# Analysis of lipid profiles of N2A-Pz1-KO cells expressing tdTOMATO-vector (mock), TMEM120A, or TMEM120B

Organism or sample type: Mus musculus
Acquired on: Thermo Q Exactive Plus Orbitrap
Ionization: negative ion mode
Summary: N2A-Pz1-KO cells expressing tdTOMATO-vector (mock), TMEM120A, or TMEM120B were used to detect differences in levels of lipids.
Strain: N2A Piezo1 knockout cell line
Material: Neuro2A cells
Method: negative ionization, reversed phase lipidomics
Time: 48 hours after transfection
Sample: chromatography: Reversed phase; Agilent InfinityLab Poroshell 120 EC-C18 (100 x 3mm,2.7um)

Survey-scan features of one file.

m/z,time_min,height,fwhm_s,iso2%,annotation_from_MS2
217.0032,6.46,3.2e6,35,-,
445.1870,6.62,2.2e6,12,4,
239.0599,6.96,1.3e6,18,-,
211.1341,7.06,2.3e6,12,1,C12H19O3-
217.0032,7.13,2.1e6,22,-,
239.1291,7.23,6.2e5,23,-,
217.0032,7.60,1.5e6,3,-,
217.0031,7.66,1.5e6,6,-,
445.1997,7.70,1.1e6,12,4,
217.0030,7.73,1.6e6,4,-,
242.0824,7.78,6.4e5,31,-,
267.1436,7.80,1.1e6,15,-,
265.1479,7.84,2.5e7,14,1,
347.1508,7.84,8.9e5,15,6,
217.0030,7.85,1.4e6,20,-,
297.1529,7.89,2.8e6,15,-,
430.8707,7.98,2.3e6,23,-,
309.1741,8.06,1.1e6,12,-,
432.8678,8.06,9.8e5,24,-,
486.8977,8.07,9.9e5,23,-,
488.8947,8.09,1.8e6,23,82,
428.8737,8.10,2.8e6,23,-,
426.8767,8.10,1.5e6,23,-,
492.8887,8.10,6.8e5,24,-,
275.1686,8.14,1.5e6,12,6,C14H27O3S-
353.2002,8.16,7.5e5,12,-,
279.1635,8.17,3.5e6,13,5,C13H27O4S-
233.1547,8.21,2.2e6,22,2,C15H21O2-
257.1759,8.21,1.5e6,13,1,C14H25O4-
494.2523,8.21,1.1e6,19,5,C22H41NO9P-
311.1686,8.24,8.4e6,14,5,
277.1809,8.32,2.3e6,17,2,
323.1897,8.40,8.3e5,13,-,
271.2278,8.42,6.4e5,53,-,
619.2891,8.45,4.9e6,18,6,LPI 20:4; C29H49O12P [M-H]-
568.2681,8.49,1.1e6,16,-,
293.1792,8.52,3.9e6,13,5,C14H29O4S-
265.1478,8.52,1.1e6,28,-,
367.2159,8.52,6.6e5,13,4,
526.3147,8.56,7.3e6,12,4,
608.3177,8.56,6.1e5,11,-,
325.1842,8.57,9.7e6,16,5,C18H29O3S-
295.2277,8.67,2.5e6,18,-,
424.2468,8.67,6.6e5,12,-,
571.2885,8.69,1.9e6,13,-,LPI 16:0; C25H49O12P [M-H]-
570.2837,8.69,9.2e5,19,-,
621.3046,8.73,2.3e6,17,-,LPI 20:3; C29H51O12P [M-H]-
496.2678,8.73,6.3e5,12,-,C22H43NO9P-
269.2122,8.76,9.6e5,50,-,C16H29O3-
552.3301,8.78,1.2e7,22,5,
653.3012,8.78,1.1e6,11,8,
337.2053,8.80,1.3e6,13,-,
634.3337,8.80,8.8e5,23,8,
498.2623,8.81,4.8e6,18,4,
483.2726,8.81,1.0e6,10,-,LPG 16:0; C22H45O9P [M-H]-
474.2625,8.84,1.3e6,21,7,LPE 18:3; C23H42NO7P [M-H]-
622.3080,8.85,7.6e5,18,-,
597.3042,8.87,1.1e7,13,6,LPI 18:1; C27H51O12P [M-H]-
303.1999,8.87,8.7e5,12,-,
307.1948,8.88,1.8e6,12,5,
381.2315,8.88,9.1e5,11,-,
450.2625,8.90,1.6e7,22,3,LPE 16:1; C21H42NO7P [M-H]-
250.1448,8.90,3.6e6,13,1,
532.2653,8.90,1.1e6,21,5,
219.0275,8.90,6.7e5,7,-,
522.2834,8.91,5.0e6,20,4,C24H45NO9P-
339.1997,8.91,4.8e6,18,2,
217.0030,8.91,8.2e5,16,-,
217.0033,8.95,7.1e5,6,-,
540.3302,8.98,1.8e6,12,6,
509.2882,9.01,3.3e6,20,5,
409.2360,9.01,8.3e5,17,-,
218.0311,9.06,9.8e5,29,-,
265.1478,9.08,9.8e5,17,-,
217.0030,9.09,6.7e5,6,-,
626.3463,9.09,6.6e5,19,-,
602.3459,9.10,2.0e6,19,-,C28H54NNaO9P-
578.3462,9.12,2.5e6,22,6,
299.2226,9.12,8.0e5,13,-,
217.0030,9.13,6.8e5,14,-,
351.2208,9.15,1.4e6,14,-,
249.1495,9.16,7.4e5,12,-,C15H21O3-
435.2516,9.17,1.5e6,18,5,LPA 18:1; C21H41O7P [M-H]-
623.3202,9.20,2.2e6,19,7,LPI 20:2; C29H53O12P [M-H]-
299.2590,9.20,6.4e5,35,-,
606.2808,9.20,6.2e5,19,9,
500.2779,9.23,4.1e7,19,4,
476.2781,9.23,2.2e7,21,4,C23H44NO7P [M-H]-
524.2778,9.23,1.2e7,18,5,LPE 22:6; C27H44NO7P [M-H]-
582.2811,9.23,2.2e6,20,5,
1001.5672,9.23,6.1e5,8,26,
558.2812,9.24,1.2e6,22,7,
321.2103,9.24,7.3e5,13,6,
395.2471,9.27,1.4e6,11,5,
265.1478,9.27,9.8e5,52,-,
439.2733,9.29,9.6e5,11,-,
218.0311,9.29,9.1e5,11,-,
464.2782,9.33,1.4e6,22,-,LPE 17:1; C22H44NO7P [M-H]-
218.0310,9.37,9.5e5,8,-,
628.3619,9.37,7.4e5,12,9,
554.3462,9.41,3.8e7,12,5,
636.3492,9.41,2.1e6,12,8,
540.3301,9.41,7.4e5,12,6,
264.1604,9.42,1.7e6,19,-,
599.3195,9.44,1.6e7,12,6,LPI 18:0; C27H53O12P [M-H]-
1075.6984,9.44,9.5e5,8,19,
473.2824,9.45,6.5e6,12,5,
604.3613,9.45,1.0e6,17,9,
213.1860,9.47,1.4e6,10,-,
337.2383,9.48,1.8e6,12,-,C20H33O4-
526.2934,9.49,1.3e7,12,5,LPE 22:5; C27H46NO7P [M-H]-
524.2989,9.49,7.3e6,12,4,LPS 18:0; C24H48NO9P [M-H]-
281.1732,9.49,1.7e6,10,-,
305.1947,9.49,1.1e6,12,-,
200.1737,9.51,4.3e6,11,-,
218.0310,9.51,9.4e5,12,-,
452.2781,9.53,3.7e6,12,4,LPE 16:0; C21H44NO7P [M-H]-
297.2433,9.56,1.7e6,28,-,
973.6299,9.56,7.7e5,8,15,
502.2934,9.58,2.0e7,18,4,LPE 20:3; C25H46NO7P [M-H]-
511.3036,9.58,1.4e6,10,-,LPG 18:0; C24H49O9P [M-H]-
625.3356,9.58,1.1e6,14,11,LPI 20:1; C29H55O12P [M-H]-
333.2200,9.58,9.9e5,13,36,C18H34ClO3-
269.2121,9.58,8.9e5,13,-,C16H29O3-
584.2965,9.58,6.8e5,21,-,
587.4054,9.62,4.3e6,13,6,
580.3617,9.63,4.7e7,23,6,
566.3461,9.63,8.7e5,24,6,LPC 18:1; C26H52NO7P [M+HCOO]-
1101.7135,9.63,6.9e5,9,32,
662.3646,9.65,2.3e6,23,-,
506.3248,9.66,6.7e5,22,-,
663.3680,9.69,7.1e5,13,-,
490.2934,9.70,6.4e5,20,-,LPE 19:2; C24H46NO7P [M-H]-
999.6451,9.73,1.8e6,17,19,
478.2937,9.74,9.3e7,21,4,
560.2969,9.74,3.9e6,17,5,
485.3372,9.74,1.5e6,13,4,
981.5994,9.74,6.4e5,9,27,
957.5991,9.76,2.2e6,9,15,
642.2999,9.77,8.2e5,18,8,
585.3405,9.77,6.9e5,11,8,
211.1339,9.77,6.7e5,9,-,C12H19O3-
979.5807,9.77,6.5e5,10,-,
437.2673,9.80,7.5e5,14,-,
622.3703,9.83,6.9e5,13,7,
959.6511,9.83,6.7e5,8,16,
552.3089,9.83,6.4e5,19,-,LPE 24:6; C29H48NO7P [M-H]-
540.3665,9.84,1.2e7,13,6,
614.4040,9.87,1.5e6,13,-,
528.3092,9.91,6.0e6,19,5,LPE 22:4; C27H48NO7P [M-H]-
225.1861,9.91,6.4e5,17,-,
219.0276,9.95,8.5e5,16,-,
438.2990,9.97,2.5e6,12,3,
606.3773,9.97,9.3e5,22,7,
213.1861,9.99,1.0e6,9,-,
211.1340,9.99,9.9e5,6,-,C12H19O3-
566.3829,10.04,3.8e6,13,6,
227.2018,10.04,6.2e5,8,-,
504.3094,10.12,9.8e6,21,4,LPE 20:2; C25H48NO7P [M-H]-
586.3126,10.12,7.9e5,19,5,
464.3148,10.16,6.5e5,13,-,
695.3134,10.18,4.4e6,11,9,
299.2017,10.18,7.4e5,13,-,
239.2018,10.23,1.3e6,15,-,
251.2018,10.25,6.7e5,13,-,
241.2174,10.26,2.6e6,13,-,
219.0277,10.28,9.9e5,21,-,
582.3777,10.30,1.6e7,12,6,LPC 18:0; C26H54NO7P [M+CH3COO]-
664.3806,10.30,1.4e6,12,7,
218.0312,10.37,1.2e6,77,-,
480.3095,10.43,8.4e6,11,4,
754.4904,10.43,1.3e6,13,13,
562.3129,10.43,6.2e5,13,6,
530.3250,10.44,1.7e6,20,5,LPE 22:3; C27H50NO7P [M-H]-
217.0348,10.46,6.2e5,9,-,
608.3930,10.47,4.7e6,13,7,
219.0277,10.47,8.6e5,18,-,
227.2018,10.49,1.8e7,11,1,
309.2048,10.49,7.6e5,11,-,
506.3251,10.57,1.5e7,23,5,
277.2173,10.57,1.1e7,12,2,C18H29O2-
389.2909,10.57,2.5e6,11,2,
301.2173,10.57,2.3e6,13,2,
588.3282,10.58,1.2e6,22,-,
568.3985,10.72,4.6e6,13,6,
253.2174,10.79,2.8e7,13,1,
415.3066,10.79,2.1e6,12,4,
307.2279,10.81,2.6e6,11,3,
335.2204,10.81,1.3e6,14,-,
359.2418,10.81,1.1e6,13,-,
449.3485,10.82,5.6e6,11,4,
465.3045,10.82,1.6e6,12,5,
219.0276,10.82,8.5e5,24,-,
532.3407,10.85,2.0e6,14,6,LPE 22:2; C27H52NO7P [M-H]-
466.3304,10.85,1.9e6,12,3,
241.2174,10.97,6.3e6,11,1,
475.3639,11.00,1.1e6,13,-,
327.2329,11.01,1.0e7,11,3,C22H31O2-
433.2575,11.01,7.8e5,11,-,
384.2610,11.04,3.0e6,13,43,
341.2503,11.04,1.9e6,12,27,
303.2329,11.06,3.5e7,11,2,
409.2574,11.06,2.4e6,12,3,
385.2360,11.06,1.5e6,12,-,
279.2329,11.07,1.7e8,11,2,
559.4733,11.07,2.0e6,9,9,
408.2610,11.07,1.3e6,11,41,
375.2208,11.07,1.2e6,12,-,
663.4578,11.07,6.1e5,9,13,
385.2574,11.08,6.0e6,13,2,
361.2359,11.10,6.4e6,13,3,
443.2390,11.10,1.6e6,13,-,
581.4550,11.10,8.4e5,10,8,
279.2256,11.13,1.1e6,11,-,
610.4094,11.18,6.2e5,13,8,
267.2330,11.19,2.9e6,14,2,
329.2486,11.26,6.6e6,13,3,C22H34O2 [M-H]-
203.0327,11.29,6.4e5,5,-,
203.0326,11.33,6.2e5,11,-,
255.2330,11.36,5.1e8,3,-,
361.2573,11.36,5.5e6,16,-,
283.2642,11.36,3.1e6,16,-,
360.2609,11.36,2.9e6,16,-,
697.4625,11.36,1.1e6,12,-,
420.2423,11.39,1.1e6,12,-,
256.2290,11.39,8.7e5,9,-,
255.2258,11.40,5.1e6,6,-,
255.2233,11.40,2.1e6,10,-,
255.1039,11.40,1.9e6,9,-,
255.2207,11.40,8.9e5,11,-,
431.2608,11.40,6.5e5,11,-,
511.4729,11.42,2.0e7,11,-,C32H63O4-
262.0378,11.42,1.2e6,10,-,
217.0348,11.42,1.0e6,10,-,
263.0343,11.42,7.8e5,9,-,
388.2532,11.42,6.5e5,9,-,
255.2330,11.43,7.8e8,7,1,
337.2359,11.43,2.9e7,13,2,
534.3561,11.43,5.1e6,14,-,LPE 22:1; C27H54NO7P [M-H]-
419.2390,11.43,4.2e6,14,-,
218.0310,11.43,2.2e6,3,-,
316.2537,11.43,2.0e6,13,77,
219.0276,11.43,1.9e6,9,-,
501.2419,11.43,1.1e6,15,-,
839.4965,11.43,8.7e5,13,-,
317.2503,11.44,8.6e6,14,11,
351.2207,11.44,3.7e6,14,-,
417.3221,11.44,3.4e6,11,-,
315.2539,11.44,3.2e6,11,-,C18H35O4-
256.2431,11.44,9.4e5,12,-,
430.2644,11.44,8.3e5,9,-,
353.2099,11.44,8.2e5,8,-,
220.0268,11.44,6.5e5,7,-,
615.4584,11.46,2.8e6,11,11,
389.2495,11.46,8.6e5,8,-,
616.3599,11.46,7.8e5,14,-,
261.0412,11.46,6.5e5,11,-,
533.4547,11.47,5.0e6,11,-,
218.0311,11.47,1.8e6,5,-,
613.5416,11.47,1.3e6,10,-,
362.2606,11.49,1.1e6,15,-,
256.2293,11.49,8.3e5,5,-,
352.2243,11.49,7.5e5,11,-,
255.3638,11.53,1.1e6,6,-,
415.3541,11.53,9.2e5,9,-,
293.2486,11.54,8.1e5,13,-,
537.4884,11.55,5.1e6,8,8,
559.4708,11.55,1.9e6,8,9,
641.4738,11.55,9.1e5,9,-,
305.2485,11.58,1.5e7,12,3,
387.2517,11.58,7.3e5,12,-,
281.2565,11.59,2.2e6,7,-,
281.2381,11.59,9.7e5,8,-,
341.2696,11.59,7.4e5,12,-,
281.0991,11.59,6.6e5,9,-,
288.2923,11.61,5.8e6,12,-,
203.0326,11.61,6.8e5,12,-,
281.2486,11.62,3.3e8,12,2,
363.2515,11.62,1.6e7,13,2,C20H36NaO4-
563.5045,11.62,7.3e6,8,9,C36H67O4-
343.2660,11.62,5.1e6,13,-,
386.2767,11.62,3.9e6,12,-,
377.2364,11.62,3.0e6,12,5,
345.2616,11.62,8.2e5,12,-,
387.2731,11.64,7.2e6,13,-,
585.4862,11.64,2.5e6,10,-,
445.2547,11.64,2.3e6,15,5,
342.2694,11.64,1.2e6,12,12,
667.4891,11.65,1.2e6,10,10,
297.2797,11.65,9.1e5,14,-,
281.2570,11.66,2.0e6,7,-,
699.6157,11.66,8.9e5,7,-,
387.2798,11.66,6.5e5,14,-,
388.2763,11.68,1.4e6,13,-,
344.2694,11.68,9.2e5,13,-,
281.2600,11.68,6.5e5,11,-,
477.3796,11.69,5.8e6,12,5,
527.2575,11.70,7.4e5,16,-,
331.2642,11.72,5.7e6,10,3,
608.3930,11.75,1.3e6,14,-,
203.0330,11.79,8.3e5,4,-,
794.5212,11.80,2.1e6,11,12,
269.2487,11.84,8.8e6,12,2,
351.2516,11.84,6.7e5,12,-,
1354.7845,11.91,2.3e6,10,31,
389.2674,11.93,8.8e5,13,-,
307.2643,11.94,1.2e7,13,2,
413.2889,11.96,6.9e5,11,-,
820.5367,11.97,9.8e5,13,12,
1151.7088,12.00,2.2e6,10,23,
295.2643,12.01,2.4e6,13,2,
203.0327,12.08,1.1e6,24,-,
305.0231,12.10,8.2e5,29,-,
538.4110,12.14,8.1e5,12,-,
223.0201,12.14,6.9e5,22,-,
283.2642,12.17,3.0e8,2,-,
311.2955,12.17,7.9e5,15,-,
284.2673,12.18,1.5e8,3,-,
633.4373,12.18,7.2e5,7,-,
427.2829,12.19,7.3e5,19,-,
447.2703,12.21,4.8e6,16,-,
344.2849,12.21,3.1e6,14,10,
745.5031,12.21,2.4e6,15,-,PG 34:2; C40H75O10P [M-H]-
333.2798,12.21,1.8e6,11,-,
753.5265,12.21,9.6e5,15,-,
262.0380,12.21,8.9e5,13,-,
529.2732,12.21,8.3e5,19,-,
539.5041,12.21,7.6e5,12,-,
351.2516,12.21,6.1e5,14,-,
283.2561,12.22,7.9e6,9,-,
283.2574,12.22,7.2e6,13,-,
379.2520,12.22,7.1e6,13,-,
343.2852,12.22,3.4e6,12,-,C20H39O4-
283.2537,12.22,3.0e6,9,-,
319.2408,12.22,2.7e6,9,-,
283.2514,12.22,1.6e6,6,-,
283.2486,12.22,1.1e6,12,-,
977.7786,12.22,6.3e5,10,-,
345.2816,12.23,1.4e7,14,-,
283.4169,12.23,2.4e6,7,-,
283.1139,12.23,2.2e6,8,-,
283.2466,12.23,1.1e6,9,-,
283.2794,12.23,1.0e6,11,-,
286.2710,12.23,7.7e5,11,-,
895.7743,12.23,7.6e5,11,-,
368.2417,12.23,6.4e5,17,-,
567.5358,12.25,4.6e7,10,8,
365.2672,12.25,4.4e7,13,-,C20H38NaO4-
417.2808,12.25,1.4e6,7,-,
416.2843,12.25,1.0e6,9,-,
832.2893,12.25,9.6e5,45,-,
329.2697,12.25,7.3e5,12,-,
461.2878,12.25,6.3e5,9,-,
283.2642,12.26,1.0e9,7,2,
218.0311,12.26,2.2e6,9,-,
323.2954,12.26,1.7e6,12,-,
284.2590,12.26,1.7e6,10,-,
284.2605,12.26,1.6e6,6,-,
265.1479,12.26,1.6e6,15,-,
347.2774,12.26,1.4e6,16,14,
390.2920,12.26,1.2e6,22,-,
393.2676,12.26,1.1e6,15,-,
263.0345,12.26,8.8e5,9,-,
321.2378,12.26,8.2e5,10,-,
381.2412,12.26,7.6e5,12,-,
565.5205,12.26,6.4e5,7,-,
589.5175,12.28,1.1e7,11,9,C36H70NaO4-
671.5203,12.28,3.5e6,12,-,
346.2851,12.28,2.8e6,13,-,
284.2755,12.28,1.4e6,12,-,
325.3110,12.29,3.0e6,13,-,
807.5046,12.29,1.3e6,18,-,PI 32:1; C41H77O13P [M-H]-
217.0347,12.29,1.0e6,11,-,
261.0417,12.29,6.2e5,9,-,
219.0275,12.30,1.6e6,7,-,
458.2957,12.30,6.8e5,11,-,
309.2798,12.32,2.2e7,3,-,
819.5197,12.32,2.5e6,14,-,PG 40:7; C46H77O10P [M-H]-
283.4144,12.32,2.3e6,8,-,
389.2887,12.35,6.0e6,21,-,
388.2923,12.35,3.4e6,21,-,
615.5335,12.35,7.7e5,7,-,C38H72NaO4-
391.2829,12.36,1.8e6,12,-,
719.4878,12.36,1.7e6,12,-,PG 32:1; C38H73O10P [M-H]-
593.5513,12.36,1.7e6,9,-,C38H73O4-
732.4829,12.36,1.4e6,13,-,PS 32:1; C38H72NO10P [M-H]-
771.5207,12.37,1.3e6,16,-,
881.5216,12.37,8.5e5,17,-,
309.2798,12.39,3.5e7,10,2,
833.5199,12.39,4.6e6,16,15,PI 34:2; C43H79O13P [M-H]-
743.5993,12.40,1.0e6,8,-,
857.5220,12.41,4.1e6,12,-,
1382.8141,12.44,7.5e5,11,42,
371.2973,12.44,7.3e5,13,-,
459.3267,12.46,5.4e6,13,6,
828.5640,12.46,1.9e6,13,15,
415.3044,12.46,9.7e5,13,-,
907.5368,12.48,1.1e6,12,-,PI 40:7; C49H81O13P [M-H]-
758.5003,12.48,1.1e6,15,8,PS 34:2; C40H74NO10P [M-H]-
619.4347,12.48,7.1e5,11,-,
